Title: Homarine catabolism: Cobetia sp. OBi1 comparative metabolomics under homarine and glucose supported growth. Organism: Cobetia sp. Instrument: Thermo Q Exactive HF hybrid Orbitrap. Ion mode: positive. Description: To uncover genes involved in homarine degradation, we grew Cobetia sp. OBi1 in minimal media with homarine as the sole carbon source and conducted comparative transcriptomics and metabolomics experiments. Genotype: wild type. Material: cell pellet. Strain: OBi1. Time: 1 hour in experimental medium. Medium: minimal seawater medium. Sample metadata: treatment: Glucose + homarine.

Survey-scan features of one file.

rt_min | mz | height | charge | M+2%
20.34 | 143.082 | 8.1e5 | 1 | -
20.34 | 112.062 | 1.7e5 | - | -
20.34 | 159.077 | 1.3e5 | - | -
20.41 | 118.066 | 5.6e5 | - | -
20.87 | 128.954 | 8.7e5 | - | -
20.96 | 139.018 | 3.6e5 | - | -
21.22 | 138.055 | 3.2e5 | 1 | -
21.22 | 143.082 | 2.5e5 | 1 | -
21.45 | 149.024 | 1.7e5 | - | -
21.49 | 180.045 | 1.4e5 | - | -
21.61 | 296.046 | 3.1e5 | - | -
21.77 | 144.928 | 1.7e5 | - | -
21.82 | 123.041 | 3.7e5 | - | -
21.84 | 114.092 | 2.0e5 | - | -
21.91 | 61.040 | 1.8e5 | - | -
21.96 | 143.082 | 2.4e5 | - | -
21.97 | 98.072 | 5.0e7 | - | -
21.97 | 85.077 | 1.3e7 | - | -
21.97 | 112.087 | 6.4e6 | - | -
21.97 | 126.103 | 5.4e6 | - | -
21.97 | 101.071 | 5.1e6 | 1 | -
21.97 | 70.066 | 3.0e6 | - | -
21.97 | 97.077 | 2.9e6 | - | -
21.97 | 73.077 | 2.7e6 | - | -
21.97 | 113.108 | 2.2e6 | - | -
21.97 | 130.098 | 1.8e6 | - | -
21.97 | 113.071 | 1.7e6 | 1 | -
21.97 | 74.061 | 1.6e6 | 1 | -
21.97 | 99.092 | 1.5e6 | - | -
21.97 | 60.045 | 1.4e6 | 1 | -
21.97 | 101.108 | 1.2e6 | - | -
21.97 | 100.087 | 1.2e6 | - | -
21.97 | 109.076 | 1.2e6 | - | -
21.97 | 122.072 | 1.1e6 | - | -
21.97 | 140.082 | 1.0e6 | - | -
21.97 | 95.061 | 1.0e6 | - | -
21.97 | 110.072 | 9.9e5 | - | -
21.97 | 115.087 | 9.9e5 | - | -
21.97 | 89.071 | 8.9e5 | - | -
21.97 | 87.056 | 8.6e5 | - | -
21.97 | 127.087 | 7.4e5 | - | -
21.97 | 114.067 | 7.2e5 | - | -
21.97 | 75.056 | 7.2e5 | - | -
21.97 | 139.098 | 7.0e5 | - | -
21.97 | 128.082 | 6.8e5 | - | -
21.97 | 72.081 | 6.0e5 | - | -
21.97 | 117.066 | 5.6e5 | - | -
21.97 | 125.108 | 5.4e5 | - | -
21.97 | 116.082 | 5.2e5 | - | -
21.97 | 136.087 | 5.1e5 | - | -
21.97 | 80.050 | 5.0e5 | - | -
21.97 | 86.061 | 4.6e5 | - | -
21.97 | 111.056 | 4.1e5 | - | -
21.97 | 152.082 | 3.4e5 | - | -
21.97 | 102.092 | 3.3e5 | - | -
21.97 | 76.040 | 3.3e5 | - | -
21.97 | 125.071 | 3.1e5 | - | -
21.97 | 100.076 | 3.1e5 | - | -
21.97 | 138.066 | 2.5e5 | - | -
21.97 | 94.066 | 2.5e5 | - | -
21.97 | 144.077 | 2.5e5 | - | -
21.97 | 166.098 | 2.2e5 | - | -
21.97 | 131.082 | 2.1e5 | - | -
21.97 | 82.066 | 2.0e5 | - | -
21.97 | 107.061 | 1.9e5 | - | -
21.97 | 115.051 | 1.8e5 | - | -
21.97 | 108.056 | 1.7e5 | - | -
21.97 | 84.081 | 1.7e5 | - | -
21.97 | 129.066 | 1.6e5 | - | -
21.97 | 156.077 | 1.5e5 | - | -
21.97 | 111.064 | 1.3e5 | - | -
